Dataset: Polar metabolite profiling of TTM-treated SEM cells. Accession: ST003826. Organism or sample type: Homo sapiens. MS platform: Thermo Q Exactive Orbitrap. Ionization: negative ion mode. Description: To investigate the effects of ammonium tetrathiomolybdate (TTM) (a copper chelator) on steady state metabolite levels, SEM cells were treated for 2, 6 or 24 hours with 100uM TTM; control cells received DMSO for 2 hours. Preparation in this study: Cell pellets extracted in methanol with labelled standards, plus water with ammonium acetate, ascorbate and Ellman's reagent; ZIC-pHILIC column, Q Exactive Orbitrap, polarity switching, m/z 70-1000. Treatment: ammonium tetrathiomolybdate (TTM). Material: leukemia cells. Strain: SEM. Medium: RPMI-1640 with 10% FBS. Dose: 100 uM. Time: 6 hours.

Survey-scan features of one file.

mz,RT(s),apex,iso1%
388.965,736,3.0e5,-
293.996,736,2.8e5,-
262.952,736,2.0e5,-
278.015,737,1.3e6,-
157.014,737,9.2e5,-
453.088,738,9.2e5,30
296.025,738,4.2e5,-
206.030,738,4.0e5,-
360.970,738,3.1e5,-
420.078,738,2.6e5,-
477.087,738,2.5e5,-
112.012,738,2.0e5,-
353.072,739,1.2e6,12
390.981,739,8.4e5,-
302.051,739,7.4e5,-
191.012,739,3.7e5,-
421.062,740,9.1e5,-
289.056,740,5.2e5,-
197.976,740,4.4e5,-
374.072,740,2.5e5,-
154.002,740,2.3e5,-
389.984,740,2.2e5,-
154.014,742,1.7e6,-
465.088,742,2.3e5,-
138.986,742,2.2e5,-
193.007,742,2.0e5,-
215.019,743,1.9e6,-
285.025,743,8.9e5,-
410.093,743,7.4e5,-
154.995,743,2.0e5,-
245.030,744,3.0e6,9
286.919,744,1.9e6,-
375.056,744,1.2e6,-
299.040,744,7.6e5,-
338.044,744,7.4e5,-
357.046,744,6.8e5,-
259.045,744,6.3e5,-
136.994,744,5.9e5,-
155.035,744,5.1e5,-
297.025,744,5.0e5,-
271.045,744,3.7e5,-
297.911,744,3.0e5,-
139.993,744,3.0e5,-
386.072,744,2.6e5,-
313.056,744,2.4e5,-
252.014,744,2.0e5,-
316.039,744,2.0e5,-
439.072,744,2.0e5,-
330.046,745,1.8e6,-
237.025,745,1.7e6,10
288.917,745,7.5e5,-
152.989,745,7.0e5,-
204.015,745,3.9e5,-
122.991,745,2.9e5,-
326.925,745,2.7e5,-
286.056,745,2.6e5,-
125.006,745,2.6e5,-
356.062,745,2.5e5,-
135.986,745,2.3e5,-
422.065,745,2.1e5,-
409.062,746,4.2e5,-
230.030,746,2.8e5,-
151.993,746,2.6e5,-
153.990,747,2.7e5,-
125.994,747,2.2e5,-
177.004,749,1.0e6,-
198.986,749,3.9e5,-
369.067,749,3.2e5,-
154.003,749,3.0e5,-
219.968,749,2.6e5,-
298.056,749,2.5e5,-
331.049,749,2.3e5,-
164.028,749,2.2e5,-
133.014,750,3.0e6,5
108.004,751,6.1e5,-
461.903,751,3.6e5,-
378.048,752,6.6e5,-
273.061,752,5.5e5,-
213.004,752,5.3e5,-
110.991,752,4.4e5,-
185.045,752,3.0e5,-
383.083,752,2.8e5,-
384.057,752,2.7e5,-
289.020,755,1.6e6,11
127.003,755,1.4e6,-
257.030,755,1.0e6,-
198.999,755,2.8e5,-
461.057,755,2.5e5,-
275.040,756,3.0e6,10
372.057,756,1.2e6,18
229.035,756,9.4e5,-
217.035,756,8.4e5,-
229.958,756,4.5e5,-
269.030,756,4.3e5,-
241.035,756,3.7e5,-
73.029,756,3.2e5,-
143.035,756,2.9e5,-
390.067,756,2.4e5,-
306.054,756,2.3e5,-
356.008,756,2.3e5,-
322.980,756,2.1e5,-
432.078,756,1.9e5,-
201.004,757,3.6e6,7
161.009,757,2.8e6,6
197.996,757,4.2e5,-
146.024,757,2.0e5,-
127.040,757,2.0e5,-
271.472,759,2.4e5,-
317.051,762,3.5e6,11
219.014,762,3.2e6,7
240.014,762,2.1e6,10
321.046,762,1.6e6,-
304.031,762,1.1e6,-
300.036,762,9.9e5,-
405.067,762,6.2e5,-
171.029,762,5.6e5,-
198.040,762,5.3e5,-
260.040,762,5.3e5,-
331.066,762,5.2e5,-
283.045,762,3.8e5,-
142.998,762,3.8e5,-
139.040,762,3.6e5,-
354.047,762,3.1e5,-
285.061,762,2.6e5,-
297.882,762,2.5e5,-
394.062,762,2.4e5,-
426.067,762,2.1e5,-
135.045,762,2.0e5,-
544.952,762,2.0e5,-
140.035,762,1.9e5,-
252.998,763,4.1e5,-
185.009,763,3.6e5,-
295.884,763,3.3e5,-
329.014,763,2.0e5,-
352.052,764,1.2e6,-
416.083,764,3.7e5,-
341.051,764,2.7e5,-
521.982,765,1.9e6,14
543.950,765,6.1e5,-
259.984,766,4.1e5,-
228.998,766,3.7e5,-
126.019,766,2.8e5,-
394.991,766,2.8e5,-
394.985,766,2.8e5,-
265.019,768,9.7e5,-
188.994,769,2.6e5,-
109.040,770,2.8e5,-
189.013,770,2.1e5,-
145.014,772,3.0e6,7
338.044,772,2.1e6,-
87.009,772,1.7e6,-
371.025,772,1.2e6,17
276.072,772,1.0e6,-
320.062,772,1.0e6,14
170.993,772,8.7e5,-
579.026,772,3.1e5,-
392.055,772,3.1e5,-
112.988,773,1.4e6,-
339.056,773,5.3e5,-
477.068,773,3.2e5,-
309.046,775,3.0e6,12
379.051,775,8.2e5,-
295.030,775,5.7e5,-
340.030,775,5.2e5,-
117.986,775,3.2e5,-
506.082,775,2.0e5,-
353.036,776,1.0e6,-
228.014,776,4.3e5,-
267.014,776,3.6e5,-
301.020,777,2.7e6,13
391.051,777,2.0e6,-
233.030,777,1.2e6,-
507.079,777,7.8e5,-
136.040,777,3.3e5,-
314.051,777,2.6e5,-
341.015,778,1.2e6,19
325.041,778,4.7e5,-
396.970,778,3.3e5,-
371.062,778,2.8e5,-
292.038,778,2.3e5,-
152.035,779,2.9e5,-
255.014,781,7.9e5,-
306.046,781,5.0e5,-
177.040,781,3.6e5,-
253.009,781,2.1e5,-
254.030,782,9.3e5,-
347.061,782,9.2e5,-
180.030,782,5.4e5,-
387.056,782,4.4e5,-
211.024,782,4.2e5,-
224.020,782,3.8e5,-
321.966,782,3.5e5,-
237.003,782,3.2e5,-
430.061,782,2.4e5,-
313.996,782,2.0e5,-
487.071,782,2.0e5,-
271.009,783,2.8e6,11
181.014,783,1.2e6,-
451.072,783,2.8e5,-
243.014,784,1.1e6,-
